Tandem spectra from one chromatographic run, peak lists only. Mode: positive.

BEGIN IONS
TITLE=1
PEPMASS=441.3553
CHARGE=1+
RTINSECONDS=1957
265.1422 15
283.2984 15
315.2195 13
357.2362 10
367.3346 12
381.2739 47
382.1858 10
385.3461 100
395.3389 16
396.4276 12
423.4411 48
424.4922 54
432.7679 17
433.5138 8
END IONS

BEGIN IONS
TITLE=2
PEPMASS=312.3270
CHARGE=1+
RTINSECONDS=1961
158.0260 8
194.9932 14
200.1880 12
225.2646 11
240.2654 18
242.2990 12
253.2868 12
257.2895 6
267.2080 43
270.1659 10
276.2784 8
284.3023 7
294.2470 100
295.2945 17
END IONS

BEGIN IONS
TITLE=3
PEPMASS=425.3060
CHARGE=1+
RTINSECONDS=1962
232.9208 4
267.2055 6
313.2595 11
323.3272 7
325.2660 6
341.3732 23
365.2198 6
369.3373 100
397.3358 5
407.3880 27
408.3930 22
END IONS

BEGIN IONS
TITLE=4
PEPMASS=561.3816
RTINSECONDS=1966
329.2786 11
361.1820 22
415.4204 11
429.4124 12
442.4650 17
455.0254 14
476.2887 15
485.5028 33
501.4595 42
502.4018 19
515.6130 25
517.5261 23
543.4053 100
544.3338 47
END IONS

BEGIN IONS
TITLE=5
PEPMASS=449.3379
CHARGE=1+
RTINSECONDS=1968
291.2511 7
295.2607 5
361.4261 5
366.1288 6
375.3728 4
376.4276 7
389.3297 27
391.4168 6
393.3871 5
403.4941 11
404.3751 8
408.3874 6
431.4597 100
432.7959 13
END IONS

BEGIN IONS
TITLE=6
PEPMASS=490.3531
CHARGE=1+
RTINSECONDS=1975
151.0961 12
329.2425 16
371.2103 4
405.3261 7
455.3919 21
472.5494 31
473.3661 100
482.1551 7
END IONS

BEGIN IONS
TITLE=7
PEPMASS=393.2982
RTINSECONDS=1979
113.0846 21
114.0361 14
148.9803 70
150.0065 47
151.0252 44
166.9584 13
279.2838 16
280.1605 52
281.1849 97
333.3721 12
335.3435 49
357.4219 17
375.4208 100
376.3116 64
END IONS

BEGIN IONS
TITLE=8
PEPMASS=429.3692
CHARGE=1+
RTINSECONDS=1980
223.1537 11
271.2614 16
311.3829 21
319.0601 41
341.2137 83
342.2613 17
359.0944 52
369.3178 26
370.2137 13
371.1374 18
373.3657 11
409.1182 13
411.3914 100
412.4093 17
END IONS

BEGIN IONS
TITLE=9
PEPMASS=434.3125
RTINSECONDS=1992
178.8773 17
322.1180 16
322.9691 24
325.2163 27
347.9349 37
359.2606 22
374.3871 42
375.2255 16
376.3698 52
377.1207 22
378.3565 18
399.4771 34
416.4048 98
417.3804 100
END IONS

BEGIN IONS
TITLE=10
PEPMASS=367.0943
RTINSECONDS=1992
95.0852 71
97.1008 80
109.1010 100
111.1161 76
123.1170 100
128.9539 52
134.8571 46
227.8614 44
265.8908 41
281.2138 45
317.3229 44
349.2173 68
349.2519 56
349.3485 71
END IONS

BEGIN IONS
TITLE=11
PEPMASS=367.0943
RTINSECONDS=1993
122.9866 8
132.9201 10
191.1948 8
226.0659 9
239.1801 8
241.1797 8
293.1399 8
296.2661 11
307.0254 13
308.9953 80
311.2897 14
331.3210 23
340.1869 18
349.3392 100
END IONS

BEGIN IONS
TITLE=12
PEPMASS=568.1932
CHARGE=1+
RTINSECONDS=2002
355.0977 5
371.1964 38
483.3700 10
507.3970 8
508.6097 6
511.4742 8
518.3627 7
519.2045 100
533.5032 11
537.8069 7
549.6052 15
550.5182 32
551.5382 27
560.6616 15
END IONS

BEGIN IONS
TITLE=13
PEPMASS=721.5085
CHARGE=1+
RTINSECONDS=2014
184.0547 54
337.2367 31
465.5424 28
617.4269 39
635.5438 30
636.3929 69
638.9146 26
662.9070 28
677.2421 32
678.2413 25
702.6661 34
703.6898 100
704.6359 40
705.6973 71
END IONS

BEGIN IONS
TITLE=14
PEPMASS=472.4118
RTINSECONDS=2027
387.4279 12
388.4668 10
412.3808 33
413.2992 8
414.3861 10
415.2025 12
417.3903 28
428.4955 9
429.7035 10
436.4803 10
444.4703 13
454.4447 88
455.4147 100
456.3445 7
END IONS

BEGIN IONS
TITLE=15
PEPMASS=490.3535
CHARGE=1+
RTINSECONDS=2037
151.1155 8
329.2049 14
360.3084 4
378.3449 11
445.3725 5
455.3473 19
472.5609 47
473.3972 100
END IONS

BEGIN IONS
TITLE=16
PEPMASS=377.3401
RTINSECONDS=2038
165.1781 10
195.1965 10
225.2169 15
233.1255 10
237.1846 10
247.2463 16
251.2569 12
317.3685 14
319.2265 17
321.3609 19
335.3546 11
341.4000 24
359.3613 100
360.2746 11
END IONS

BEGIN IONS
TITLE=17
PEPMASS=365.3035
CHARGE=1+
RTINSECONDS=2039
95.0855 4
109.1016 5
111.0780 2
123.1168 5
151.1496 3
200.7700 2
203.0528 3
226.1192 3
287.9954 2
307.2980 3
315.2993 2
323.8260 2
347.3312 2
365.3047 100
END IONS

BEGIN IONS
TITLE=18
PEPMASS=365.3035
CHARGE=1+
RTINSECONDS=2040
137.1397 8
141.0927 8
151.0921 7
163.1705 6
165.1938 8
179.1505 8
205.2532 6
239.2680 7
249.1069 10
305.3446 9
307.3603 25
309.2965 14
347.3897 100
348.3706 8
END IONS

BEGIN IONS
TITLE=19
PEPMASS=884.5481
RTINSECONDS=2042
227.2268 100
335.6577 43
353.4022 43
559.7317 52
581.2877 52
624.7039 68
683.5518 41
687.8466 60
767.4390 35
784.9398 36
797.7315 48
824.6480 48
825.5778 43
831.7578 93
END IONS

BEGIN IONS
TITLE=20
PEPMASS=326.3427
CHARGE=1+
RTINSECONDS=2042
98.9841 1
215.0716 1
233.0370 1
326.3423 100
END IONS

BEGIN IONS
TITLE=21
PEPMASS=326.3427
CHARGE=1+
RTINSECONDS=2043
85.0397 5
132.8891 18
174.8526 4
221.0903 7
243.1510 8
251.0699 100
253.2099 4
259.3134 6
267.1958 18
269.2110 7
281.2998 12
285.3215 5
309.3136 37
310.2923 10
END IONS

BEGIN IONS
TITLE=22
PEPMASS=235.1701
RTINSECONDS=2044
99.1036 11
118.0543 100
129.0268 12
147.0136 7
151.1469 21
163.1249 12
175.0674 7
179.1321 18
189.2299 9
193.0383 9
199.1280 10
206.9823 13
217.2119 12
218.0592 9
END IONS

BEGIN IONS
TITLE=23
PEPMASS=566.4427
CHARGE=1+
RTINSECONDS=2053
369.3822 100
492.7306 4
506.3705 6
508.5500 5
531.5157 7
547.8608 7
548.6541 20
549.4686 22
END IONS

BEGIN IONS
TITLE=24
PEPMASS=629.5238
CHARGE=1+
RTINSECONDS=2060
363.2749 1
431.3374 17
461.3354 2
475.4003 8
487.3997 2
517.3983 33
543.4624 7
614.5009 2
629.5237 100
END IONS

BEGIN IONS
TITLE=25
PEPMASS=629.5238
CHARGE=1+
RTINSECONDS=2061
431.3797 24
461.3952 6
475.4940 8
487.4539 8
517.4786 100
543.5384 16
END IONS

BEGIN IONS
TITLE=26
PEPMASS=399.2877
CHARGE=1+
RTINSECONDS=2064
198.9660 16
229.1359 4
255.2480 12
269.2286 5
296.3563 6
299.1443 100
337.3536 6
339.1796 11
363.4045 7
381.4458 32
END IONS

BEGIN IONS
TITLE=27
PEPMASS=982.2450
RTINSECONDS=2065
340.1222 9
608.2928 100
626.3823 50
755.7438 4
810.1181 5
820.3840 5
875.5029 4
922.9184 4
934.4017 9
964.1272 11
965.0862 13
END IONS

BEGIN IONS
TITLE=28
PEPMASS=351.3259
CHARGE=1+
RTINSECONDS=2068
95.0854 63
97.1010 33
109.1011 72
111.1168 30
123.1170 93
137.1327 100
151.1482 51
165.1272 25
165.1642 27
179.1437 28
179.1797 27
183.1382 58
207.1747 26
333.3159 55
END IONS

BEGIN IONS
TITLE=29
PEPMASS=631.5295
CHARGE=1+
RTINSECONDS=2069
364.2785 1
431.3362 5
432.3401 10
433.3427 6
462.3406 2
475.3996 3
476.4035 9
477.4064 4
517.3969 4
518.4008 19
519.4036 17
544.4661 3
545.4679 3
631.5302 100
END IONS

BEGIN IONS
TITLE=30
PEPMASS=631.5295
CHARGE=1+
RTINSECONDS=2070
431.3803 11
432.3946 25
433.4035 11
462.4005 4
475.5079 6
476.4665 13
477.5558 6
488.4827 7
489.4900 5
517.5061 16
518.4722 100
519.4864 76
544.5664 13
545.5522 12
END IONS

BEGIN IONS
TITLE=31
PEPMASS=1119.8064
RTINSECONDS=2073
571.5496 100
593.3829 14
760.6884 10
821.2705 7
835.6319 13
837.5135 10
996.8890 7
1000.6226 11
1028.5374 15
1031.4873 12
1034.6582 35
1035.5217 29
1090.6506 17
1101.9388 11
END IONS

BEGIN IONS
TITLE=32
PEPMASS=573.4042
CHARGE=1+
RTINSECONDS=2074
233.2848 15
311.3558 13
456.5189 15
461.5286 19
488.2119 25
495.3716 16
513.4963 25
515.5903 38
537.4484 45
538.6980 24
555.4526 100
556.4420 47
557.8806 18
558.9396 53
END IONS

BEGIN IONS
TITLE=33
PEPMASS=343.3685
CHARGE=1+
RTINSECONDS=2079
212.0252 26
227.1364 31
232.1692 29
240.2324 100
259.2056 36
267.3341 27
313.2468 32
327.7169 33
END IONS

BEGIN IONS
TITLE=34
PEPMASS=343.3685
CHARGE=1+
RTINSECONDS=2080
111.0327 16
137.0190 14
184.1737 11
185.1248 9
229.0229 20
240.2429 100
243.1586 55
258.0737 12
259.1197 21
261.2634 25
269.1321 15
299.2379 31
324.6926 22
325.3332 47
END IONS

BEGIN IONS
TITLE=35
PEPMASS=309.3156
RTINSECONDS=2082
83.1107 11
95.1044 19
97.0409 11
109.0742 13
123.1351 22
125.1440 11
137.1240 13
151.1835 10
249.0136 23
250.2762 9
263.2799 13
273.2934 16
291.2596 100
292.2417 10
END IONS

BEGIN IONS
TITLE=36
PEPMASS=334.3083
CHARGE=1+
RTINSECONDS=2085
81.1172 29
138.1277 20
139.8316 40
160.2000 20
169.1157 16
178.0945 36
198.1143 15
248.3095 15
253.1978 21
266.7041 62
274.3266 30
290.2912 23
299.2915 52
317.3582 100
END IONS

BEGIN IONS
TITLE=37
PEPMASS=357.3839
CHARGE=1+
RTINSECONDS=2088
172.8932 6
231.2334 7
257.2780 4
265.2422 8
273.2363 9
286.1071 10
296.3068 9
297.2396 11
299.1179 4
327.3226 6
339.3204 48
340.3298 100
END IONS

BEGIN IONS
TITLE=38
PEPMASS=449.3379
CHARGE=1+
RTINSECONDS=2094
85.1184 6
123.0858 6
165.1690 5
239.2619 4
321.3984 4
349.3961 10
364.2160 4
389.3784 20
399.7237 6
404.3696 6
407.4654 10
431.4987 100
433.2854 5
END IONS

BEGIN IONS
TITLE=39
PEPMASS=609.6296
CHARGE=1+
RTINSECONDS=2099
298.7061 7
312.3482 100
355.1230 45
371.1475 5
549.6023 7
553.4625 8
591.5690 17
592.4773 19
END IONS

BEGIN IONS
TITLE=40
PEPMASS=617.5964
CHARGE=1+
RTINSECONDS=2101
320.2722 100
405.4948 10
447.3769 12
499.6100 12
525.8517 12
533.2170 24
557.3624 16
558.2813 11
559.4872 46
564.8593 11
573.8046 27
599.5741 54
600.5691 70
609.5565 12
END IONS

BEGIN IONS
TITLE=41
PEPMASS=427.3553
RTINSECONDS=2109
111.0055 11
129.0302 29
269.1370 100
269.7574 11
287.2989 37
315.3170 51
367.1767 17
370.2384 15
371.3625 39
381.4276 12
391.3096 15
408.7494 12
409.4218 58
410.4375 24
END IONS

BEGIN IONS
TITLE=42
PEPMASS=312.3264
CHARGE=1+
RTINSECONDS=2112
111.1493 5
130.0477 6
154.1614 5
162.2033 5
199.1068 4
227.1400 5
252.2163 9
256.3102 6
257.1940 4
270.2665 7
277.2072 14
294.3354 100
295.3434 8
END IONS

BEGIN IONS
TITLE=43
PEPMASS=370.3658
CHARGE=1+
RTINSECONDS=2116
123.1556 5
265.2866 5
323.3863 5
324.3374 7
334.3963 15
352.3775 100
353.3814 15
355.1585 14
END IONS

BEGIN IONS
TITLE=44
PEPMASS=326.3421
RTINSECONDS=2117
132.0420 15
172.0428 7
225.2155 8
240.2625 28
241.1152 8
242.0302 15
251.0243 100
256.3018 20
266.2048 12
267.2497 7
284.2611 14
298.3456 9
308.2792 49
309.1974 30
END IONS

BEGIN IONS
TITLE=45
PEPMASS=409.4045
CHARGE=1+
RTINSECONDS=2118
109.0307 6
125.1575 6
137.0480 8
139.0889 8
151.1266 8
165.0653 8
193.2148 10
349.1967 12
353.2791 9
364.3780 7
367.2505 6
373.4076 30
391.3815 100
392.3565 12
END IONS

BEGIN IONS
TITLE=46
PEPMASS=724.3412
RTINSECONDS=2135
184.0657 30
336.3231 17
364.2473 22
398.8987 17
579.5684 20
599.6003 28
625.7231 17
637.6905 55
639.6410 22
661.5963 30
689.6913 32
705.7351 19
706.6569 52
707.6151 100
END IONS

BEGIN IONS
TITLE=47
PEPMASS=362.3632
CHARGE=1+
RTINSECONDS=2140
95.0082 23
152.0293 12
169.0953 17
195.2402 22
204.2449 16
233.0472 13
243.2054 20
259.2993 24
277.2618 19
303.2568 24
307.2020 18
318.3688 56
326.3605 23
345.3820 100
END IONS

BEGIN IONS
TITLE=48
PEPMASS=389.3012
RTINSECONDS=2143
109.0220 11
143.0547 9
189.1013 11
270.2862 13
277.2082 13
279.2070 15
305.3007 11
341.3621 8
343.3561 9
352.9958 11
354.3489 13
371.2972 100
372.2697 27
380.9191 10
END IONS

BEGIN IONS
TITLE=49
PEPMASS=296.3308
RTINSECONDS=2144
83.0251 16
140.1548 10
168.1532 10
195.2427 11
219.1945 11
225.0667 16
236.2252 28
240.2880 21
260.2849 10
261.1798 21
265.2446 13
277.1541 15
278.3322 100
279.2538 23
END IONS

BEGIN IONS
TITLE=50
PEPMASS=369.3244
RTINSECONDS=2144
111.1151 1
125.1364 1
131.1049 1
143.9457 1
150.9514 1
172.1648 1
232.0325 1
324.3281 1
327.0771 2
343.3778 1
351.0148 1
351.3445 6
369.3244 100
END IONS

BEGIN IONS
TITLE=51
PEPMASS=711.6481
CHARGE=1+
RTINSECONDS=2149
309.3852 21
578.7822 25
591.7299 42
613.6479 26
621.4421 35
626.4504 24
652.4706 64
653.7359 75
666.6875 30
675.7483 31
676.6696 60
693.4948 100
694.7654 70
703.7717 39
END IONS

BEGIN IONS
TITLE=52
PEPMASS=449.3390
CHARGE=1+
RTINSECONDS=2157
221.1911 8
230.1653 14
295.3647 9
371.7875 8
388.2826 8
389.3971 67
391.3232 8
393.4806 13
413.4660 12
421.2224 12
431.4794 100
432.4660 26
433.3218 14
438.4611 9
END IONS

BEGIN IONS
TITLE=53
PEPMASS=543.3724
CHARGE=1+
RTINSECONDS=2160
283.2892 9
411.3120 11
441.2820 11
483.3990 20
484.3543 22
485.4932 20
487.4685 8
496.4357 17
500.5219 12
508.4954 59
518.0099 15
520.6734 9
525.4382 100
526.4297 50
END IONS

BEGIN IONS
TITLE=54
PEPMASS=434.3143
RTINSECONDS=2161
181.2292 13
288.3601 13
308.3721 16
311.2918 17
322.9330 12
324.9018 20
374.3822 27
376.0817 47
388.4599 14
389.4139 25
391.3148 22
393.2317 15
416.4156 100
417.4613 54
END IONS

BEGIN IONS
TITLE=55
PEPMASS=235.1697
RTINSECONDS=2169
118.1344 100
193.0449 8
217.2228 35
217.9251 6
END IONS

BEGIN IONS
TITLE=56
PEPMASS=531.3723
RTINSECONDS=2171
192.0366 9
431.4987 9
459.6636 12
471.4468 38
473.5052 66
475.4431 9
486.5910 15
487.4467 28
489.4761 15
495.6588 16
496.6850 25
504.4535 9
513.6214 100
522.5029 8
END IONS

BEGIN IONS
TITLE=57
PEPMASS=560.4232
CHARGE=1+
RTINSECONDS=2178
389.0789 18
413.4429 21
433.5137 17
442.3608 34
473.3910 100
475.4730 44
501.6744 54
502.6523 44
514.4489 22
515.5771 55
541.7635 35
542.6125 79
543.5339 62
551.5649 17
END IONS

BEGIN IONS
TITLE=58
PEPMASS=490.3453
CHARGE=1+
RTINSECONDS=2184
169.0707 11
377.2800 13
395.3622 11
399.3697 15
405.0689 14
406.0722 15
408.1925 11
420.4071 11
429.9075 40
445.7664 13
472.4732 66
473.3921 100
481.3846 16
482.6659 15
END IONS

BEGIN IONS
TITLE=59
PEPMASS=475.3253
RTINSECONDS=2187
306.1339 4
361.1934 10
362.1965 68
363.1992 100
418.2584 27
419.2620 95
475.3247 26
END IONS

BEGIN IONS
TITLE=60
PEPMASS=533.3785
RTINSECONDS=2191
220.1712 5
463.8639 4
473.5240 100
474.4911 28
475.5435 13
487.5594 4
515.5753 37
516.5157 12
525.2067 14
END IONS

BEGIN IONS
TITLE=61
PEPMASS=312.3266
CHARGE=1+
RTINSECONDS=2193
123.0276 16
129.0475 10
136.1011 12
149.1111 10
152.0720 13
167.1160 12
168.0860 12
215.2287 23
237.2101 11
253.2236 66
266.3040 10
277.3260 22
294.2344 100
295.2517 25
END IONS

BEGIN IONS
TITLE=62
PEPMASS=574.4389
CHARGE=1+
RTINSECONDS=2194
270.8422 35
473.2574 59
474.4174 22
487.7906 35
489.2431 75
497.7985 23
511.6113 24
516.5053 50
518.3790 24
529.5089 100
539.5317 39
555.4688 46
556.5510 64
566.0284 36
END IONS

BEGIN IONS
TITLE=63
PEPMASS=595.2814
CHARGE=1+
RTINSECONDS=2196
239.2388 49
322.1197 52
577.6084 52
578.3484 100
END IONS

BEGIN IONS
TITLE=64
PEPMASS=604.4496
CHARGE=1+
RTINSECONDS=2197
132.0406 100
265.2702 6
329.2255 6
431.2025 6
469.7488 6
473.3135 33
492.6003 11
519.2599 8
533.3563 7
541.7454 6
544.5207 7
573.6371 5
586.6740 36
587.5026 12
END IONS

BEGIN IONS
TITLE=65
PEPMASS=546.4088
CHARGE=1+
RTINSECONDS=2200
385.3774 5
403.4963 4
417.4035 8
473.3945 65
474.1682 6
486.3708 18
488.2050 8
490.4423 6
501.7029 9
510.3445 9
527.9287 6
528.8106 36
529.5134 100
538.4498 7
END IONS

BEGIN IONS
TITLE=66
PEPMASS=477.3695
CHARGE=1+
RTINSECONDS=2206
102.1200 12
123.0955 8
337.3903 8
393.2455 7
403.4518 9
415.4066 9
417.3296 17
419.4667 22
420.4863 13
421.4024 20
441.5083 17
458.7393 11
459.4843 100
460.4235 30
END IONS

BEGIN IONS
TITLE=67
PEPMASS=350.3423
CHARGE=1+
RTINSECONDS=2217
86.0814 56
112.1180 10
149.1345 9
166.1259 12
178.1828 20
182.1790 22
247.2838 20
252.2861 22
254.1429 20
292.3448 21
304.3509 21
308.2102 25
332.2589 100
333.2155 20
END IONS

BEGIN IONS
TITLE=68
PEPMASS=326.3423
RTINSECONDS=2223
132.1664 22
175.2033 14
180.2127 10
192.1560 10
248.2675 12
251.1053 100
266.1411 42
267.1556 18
282.3516 13
284.2378 14
285.2713 12
291.1636 12
308.3399 86
317.3205 12
END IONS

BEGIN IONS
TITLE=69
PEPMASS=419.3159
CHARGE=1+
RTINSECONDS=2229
71.0231 10
85.0624 27
113.0157 11
127.0641 92
141.0687 11
149.0223 6
261.1561 12
275.1159 100
279.1858 10
289.1044 10
293.1920 50
307.2384 5
401.4116 7
END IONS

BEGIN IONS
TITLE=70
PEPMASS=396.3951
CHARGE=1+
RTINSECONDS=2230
123.0276 6
123.9950 6
267.2811 6
268.2697 10
275.1648 8
282.3129 16
284.3241 17
336.1789 7
337.2433 8
350.4336 18
361.3496 6
368.3843 21
378.4062 100
379.4003 39
END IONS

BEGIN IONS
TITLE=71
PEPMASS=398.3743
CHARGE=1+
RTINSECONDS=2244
110.9924 8
128.0121 66
199.1433 16
240.8616 8
268.1710 5
271.1901 5
299.2813 27
310.3183 7
313.1329 8
314.0818 14
342.4037 4
353.4017 13
363.0346 10
381.4711 100
END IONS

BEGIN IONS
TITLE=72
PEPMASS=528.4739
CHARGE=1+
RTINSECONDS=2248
297.1934 12
343.2810 12
383.3151 17
397.3533 21
443.3448 44
465.5275 20
467.2865 14
468.5371 11
470.2974 74
473.4210 12
483.5547 41
510.4786 64
511.5419 100
516.8038 15
END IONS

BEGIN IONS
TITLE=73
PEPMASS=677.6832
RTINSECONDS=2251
339.4129 100
END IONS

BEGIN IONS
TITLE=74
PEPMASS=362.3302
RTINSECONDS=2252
112.9496 21
175.1173 27
176.1337 100
204.1575 21
248.2241 38
260.3031 53
271.1908 37
280.3071 26
306.3190 54
314.3214 19
327.0744 34
339.2787 19
345.2831 98
346.3035 21
END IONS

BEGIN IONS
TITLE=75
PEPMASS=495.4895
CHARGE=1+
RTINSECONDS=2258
155.0853 10
208.0005 13
360.3467 15
377.4161 11
434.7167 8
435.4970 11
436.2333 8
437.2897 11
439.3179 31
440.3127 12
477.4372 95
478.5152 100
479.4521 17
484.0812 10
END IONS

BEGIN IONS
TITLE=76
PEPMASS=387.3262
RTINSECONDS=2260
173.0559 14
201.0811 100
202.0739 6
219.1551 10
261.1320 6
327.2660 7
341.3449 4
342.9517 5
352.3883 13
370.4339 67
END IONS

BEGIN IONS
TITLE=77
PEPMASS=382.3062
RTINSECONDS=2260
99.0442 5
134.9658 1
158.1716 1
284.3317 27
290.7589 1
328.3933 1
330.8200 2
364.3900 6
382.3054 100
END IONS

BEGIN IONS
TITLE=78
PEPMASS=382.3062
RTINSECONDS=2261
268.2230 27
292.2483 8
319.2986 21
322.1959 46
323.2164 13
324.2297 19
327.1438 7
337.3921 7
338.4040 11
346.3470 15
364.4424 100
365.4217 40
366.1192 13
370.0106 9
END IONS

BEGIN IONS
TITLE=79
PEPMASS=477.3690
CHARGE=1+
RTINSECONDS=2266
217.1347 11
277.2743 7
403.4116 10
405.2719 16
417.3342 13
421.1514 15
431.4066 14
432.5063 15
434.5083 7
441.4485 10
452.2552 8
458.4568 20
459.4402 100
460.4915 59
END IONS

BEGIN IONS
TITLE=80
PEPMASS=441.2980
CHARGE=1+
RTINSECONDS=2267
233.1882 9
241.0152 8
283.2926 10
301.2715 16
315.2626 68
357.3302 9
367.2066 14
381.4026 25
383.4449 9
385.2993 48
397.4245 13
405.4752 22
423.2675 100
424.4577 37
END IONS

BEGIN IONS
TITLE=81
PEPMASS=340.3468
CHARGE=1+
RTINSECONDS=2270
111.0846 4
129.0623 4
135.1751 7
137.1103 5
139.0800 4
163.1468 7
255.2028 4
269.1959 4
298.3070 9
323.3576 100
END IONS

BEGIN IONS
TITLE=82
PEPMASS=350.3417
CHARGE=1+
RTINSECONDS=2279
110.1284 15
163.1962 23
182.0580 22
195.8500 37
266.2156 22
290.2603 12
291.1848 18
291.8975 46
303.3131 21
305.1241 15
306.1876 34
314.3387 17
332.3567 68
333.2920 100
END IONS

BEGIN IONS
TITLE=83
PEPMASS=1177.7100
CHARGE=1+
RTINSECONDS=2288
884.6078 15
885.6102 40
886.6135 100
1133.7213 8
1177.7098 7
END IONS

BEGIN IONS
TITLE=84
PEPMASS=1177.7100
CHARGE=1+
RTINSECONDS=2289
884.7704 19
885.7740 50
886.7386 100
1159.8706 5
END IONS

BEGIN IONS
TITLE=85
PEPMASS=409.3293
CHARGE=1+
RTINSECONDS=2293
109.1354 8
139.1418 5
151.1702 13
165.1465 7
325.3032 5
335.3535 5
343.4160 10
349.3866 14
364.4250 4
365.4232 7
373.3728 17
390.6521 14
391.4167 100
392.3761 14
END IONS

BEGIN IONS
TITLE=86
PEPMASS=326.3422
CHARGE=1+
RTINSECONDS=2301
128.9239 23
132.1373 16
175.0455 12
183.1100 38
251.0138 96
264.2555 14
266.3109 34
280.3437 21
284.2198 36
290.2716 22
291.3148 22
308.3296 100
309.2585 42
318.1675 15
END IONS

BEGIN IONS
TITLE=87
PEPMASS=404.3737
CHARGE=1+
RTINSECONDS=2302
115.0239 5
138.0811 5
139.0687 4
151.1288 31
152.0568 15
169.0846 10
242.9914 5
265.0054 5
313.3504 5
314.2605 4
330.2377 9
344.0883 5
359.2940 4
387.3583 100
END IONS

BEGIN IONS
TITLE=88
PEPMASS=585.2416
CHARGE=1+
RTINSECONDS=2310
211.1072 20
340.0897 15
568.0997 100
END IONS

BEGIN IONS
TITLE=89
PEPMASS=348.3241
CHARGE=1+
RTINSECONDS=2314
103.0451 2
284.2271 2
348.3257 100
END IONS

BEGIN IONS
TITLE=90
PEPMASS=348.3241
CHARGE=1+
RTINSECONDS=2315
122.9995 20
133.0978 19
137.9993 21
145.0079 23
196.1906 33
205.9313 17
232.2709 20
303.9926 44
305.3181 19
313.0665 29
330.2654 100
331.1955 33
332.1915 18
340.3333 57
END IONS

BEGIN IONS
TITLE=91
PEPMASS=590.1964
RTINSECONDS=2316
403.4591 8
407.2566 7
427.4151 7
503.1673 4
505.3392 9
518.3759 5
529.6459 7
530.6905 16
532.9951 5
555.3629 12
571.7364 26
572.6338 28
573.4629 100
574.3792 5
END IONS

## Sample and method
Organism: Homo sapiens
MS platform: LTQ Orbitrap Velos
Time: 36 h
Treatment: mock infection (no virus)
Method: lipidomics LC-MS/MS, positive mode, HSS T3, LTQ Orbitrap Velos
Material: primary lung fibroblasts
Dataset: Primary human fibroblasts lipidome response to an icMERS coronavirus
